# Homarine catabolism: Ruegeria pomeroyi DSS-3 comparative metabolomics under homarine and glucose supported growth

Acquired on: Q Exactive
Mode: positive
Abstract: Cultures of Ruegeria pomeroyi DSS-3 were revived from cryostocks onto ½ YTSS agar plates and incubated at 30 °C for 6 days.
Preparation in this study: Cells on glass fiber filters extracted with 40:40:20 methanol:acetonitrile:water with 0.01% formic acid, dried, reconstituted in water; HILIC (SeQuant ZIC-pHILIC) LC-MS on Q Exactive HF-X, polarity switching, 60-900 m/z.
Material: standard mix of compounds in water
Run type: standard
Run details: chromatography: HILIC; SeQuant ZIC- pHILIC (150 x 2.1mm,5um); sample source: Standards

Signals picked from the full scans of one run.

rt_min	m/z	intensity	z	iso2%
8.11	163.123	2.7e5	-	-
8.14	122.097	2.3e7	1	-
8.15	105.070	3.6e7	-	-
8.15	120.081	5.9e5	-	-
8.15	144.081	4.5e5	-	-
8.17	118.065	3.2e6	1	-
8.17	234.077	4.3e5	-	-
8.17	166.086	1.9e5	-	-
8.18	146.096	1.2e6	-	-
8.20	295.129	1.7e7	1	2
8.20	120.081	5.9e5	-	-
8.20	317.111	5.7e5	1	-
8.20	373.106	1.8e5	-	-
8.23	98.072	7.9e6	-	-
8.23	101.071	6.4e6	-	-
8.23	73.077	5.5e6	-	-
8.23	112.087	4.9e6	-	-
8.23	97.076	3.9e6	-	-
8.23	138.055	2.2e6	1	-
8.23	140.082	2.2e6	-	-
8.23	122.071	2.0e6	-	-
8.23	124.087	1.9e6	-	-
8.23	126.066	1.9e6	-	-
8.23	110.072	1.8e6	-	-
8.23	151.098	1.5e6	-	-
8.23	87.092	1.4e6	-	-
8.23	150.077	1.4e6	-	-
8.23	85.077	1.0e6	-	-
8.23	111.092	9.7e5	-	-
8.23	102.067	9.3e5	-	-
8.23	95.061	8.8e5	-	-
8.23	76.076	7.7e5	-	-
8.23	117.066	7.6e5	-	-
8.23	115.087	7.5e5	-	-
8.23	89.071	7.2e5	-	-
8.23	170.092	6.3e5	-	-
8.23	113.071	6.2e5	-	-
8.23	125.071	6.0e5	-	-
8.23	84.056	6.0e5	-	-
8.23	126.103	5.8e5	-	-
8.23	125.082	5.6e5	-	-
8.23	145.097	5.3e5	-	-
8.23	127.087	5.1e5	-	-
8.23	99.056	5.0e5	-	-
8.23	114.066	4.6e5	-	-
8.23	156.077	4.6e5	-	-
8.23	75.056	4.2e5	-	-
8.23	138.066	4.2e5	-	-
8.23	103.087	4.1e5	-	-
8.23	109.076	4.0e5	-	-
8.23	176.093	3.7e5	-	-
8.23	111.056	3.4e5	-	-
8.23	87.056	3.1e5	-	-
8.23	196.108	3.1e5	-	-
8.23	137.046	3.0e5	-	-
8.23	232.119	2.6e5	-	-
8.23	123.055	2.5e5	-	-
8.23	176.139	2.3e5	-	-
8.23	195.088	2.2e5	-	-
8.23	195.124	2.1e5	-	-
8.23	141.066	2.0e5	-	-
8.23	129.066	1.9e5	-	-
8.26	60.045	4.2e5	-	-
8.30	86.061	4.1e5	-	-
8.35	60.065	3.3e5	-	-
8.38	86.061	4.2e5	-	-
8.44	343.186	2.2e5	-	-
8.47	97.077	3.1e6	-	-
8.47	112.087	3.0e6	-	-
8.47	98.072	2.9e6	-	-
8.47	138.055	2.7e6	1	-
8.47	110.072	1.4e6	-	-
8.47	124.087	1.4e6	-	-
8.47	122.071	1.3e6	-	-
8.47	140.082	1.1e6	-	-
8.47	126.066	1.0e6	-	-
8.47	151.098	1.0e6	-	-
8.47	150.077	1.0e6	-	-
8.47	95.061	7.1e5	-	-
8.47	268.104	5.0e5	-	-
8.47	125.071	4.9e5	-	-
8.47	87.092	4.3e5	-	-
8.47	109.076	4.3e5	-	-
8.47	125.082	3.8e5	-	-
8.47	99.056	3.3e5	-	-
8.47	176.093	3.1e5	-	-
8.47	113.071	2.9e5	-	-
8.47	114.066	2.8e5	-	-
8.47	85.077	2.7e5	-	-
8.47	232.119	2.6e5	-	-
8.47	153.077	2.6e5	-	-
8.47	137.046	2.3e5	-	-
8.47	355.136	2.3e5	-	-
8.47	111.056	2.2e5	-	-
8.47	123.055	2.1e5	-	-
8.50	138.022	9.3e5	-	-
8.50	178.014	5.3e5	-	-
8.50	311.058	2.4e5	-	-
8.51	156.032	6.8e6	-	-
8.51	302.146	4.7e5	-	-
8.51	158.028	3.3e5	-	-
8.51	96.045	2.5e5	-	-
8.53	222.097	1.4e6	1	-
8.53	113.048	3.8e5	-	-
8.53	465.184	2.9e5	-	-
8.54	112.051	3.4e7	1	-
8.54	244.093	2.1e7	1	1
8.54	487.178	1.1e7	1	4
8.54	204.087	2.4e6	1	-
8.54	245.090	1.8e5	-	-
8.56	186.076	1.0e6	1	-
8.56	95.024	3.2e5	-	-
8.56	157.036	2.4e5	-	-
8.57	266.075	8.0e5	1	-
8.65	395.142	2.8e6	1	3
8.70	86.061	4.3e5	-	-
8.71	62.061	3.3e5	-	-
8.71	61.040	2.7e5	-	-
8.73	190.013	3.8e5	-	-
8.74	152.057	3.0e7	1	-
8.74	174.039	2.4e6	1	-
8.74	135.030	2.9e5	-	-
8.74	325.088	2.6e5	-	-
8.76	303.106	7.4e5	1	-
8.76	153.054	5.7e5	1	-
8.76	255.120	3.8e5	1	-
8.80	786.164	1.1e6	-	-
8.82	457.112	1.6e6	1	4
8.82	213.098	3.1e5	-	-
8.83	74.097	7.4e5	-	-
8.83	86.061	5.6e5	1	-
8.85	73.077	2.0e5	-	-
8.86	212.095	4.3e6	-	-
8.86	787.167	3.6e5	-	-
8.93	104.071	6.9e6	1	-
8.94	260.053	2.2e5	1	-
8.94	245.083	2.1e5	-	-
8.99	244.079	2.2e6	-	-
8.99	234.077	6.3e5	1	-
9.03	73.077	3.3e5	-	-
9.06	122.081	9.9e5	1	-
9.10	118.065	5.4e5	-	-
9.11	198.124	7.7e6	1	-
9.11	154.134	1.5e6	1	-
9.11	95.061	3.5e5	1	-
9.19	73.077	3.3e5	-	-
9.19	126.066	2.3e5	-	-
9.30	322.055	4.2e5	-	-
9.31	306.081	1.7e6	1	1
9.33	62.061	5.6e5	1	-
9.34	152.057	5.7e6	1	-
9.34	148.004	4.1e5	-	-
9.36	143.049	1.8e5	-	-
9.38	284.099	8.1e6	1	-
9.38	251.036	2.6e5	-	-
9.39	126.022	9.4e6	1	5
9.41	162.076	6.3e7	1	1
9.41	144.065	5.5e6	1	-
9.42	98.060	5.7e6	1	-
9.42	167.048	6.6e5	-	-
9.42	163.073	2.4e5	-	-
9.42	185.092	1.9e5	-	-
9.45	116.071	2.2e6	1	-
9.47	240.053	2.1e5	-	-
9.48	73.077	2.5e6	-	-
9.48	101.071	1.5e6	-	-
9.48	98.072	1.1e6	-	-
9.48	87.092	7.5e5	-	-
9.48	112.087	5.2e5	-	-
9.48	75.056	3.0e5	-	-
9.48	102.067	2.9e5	-	-
9.48	76.076	2.8e5	-	-
9.48	89.071	2.6e5	-	-
9.48	140.082	2.3e5	-	-
9.48	126.066	1.9e5	-	-
9.48	103.087	1.8e5	-	-
9.48	124.087	1.8e5	-	-
9.53	60.065	3.5e5	-	-
9.60	346.055	4.9e6	1	2
9.62	60.064	4.9e5	-	-
9.63	121.069	5.9e5	-	-
9.65	114.092	2.9e5	-	-
9.65	368.037	2.7e5	-	-
9.65	170.092	1.9e5	-	-
9.66	241.129	1.7e7	1	-
9.66	242.126	2.7e5	-	-
9.72	86.061	4.9e5	-	-
9.75	263.111	2.8e5	-	-
9.78	201.135	3.1e5	-	-
9.80	133.099	5.4e5	-	-
9.80	146.980	3.4e5	-	-
9.81	143.081	1.9e8	1	-
9.81	132.102	1.4e8	1	-
9.81	193.053	5.2e5	-	-
9.81	64.017	2.1e5	-	-
9.83	133.105	9.0e6	1	-
9.83	97.076	2.1e6	1	-
9.83	144.079	1.4e6	1	-
9.83	260.053	2.3e5	-	-
9.83	68.050	1.9e5	-	-
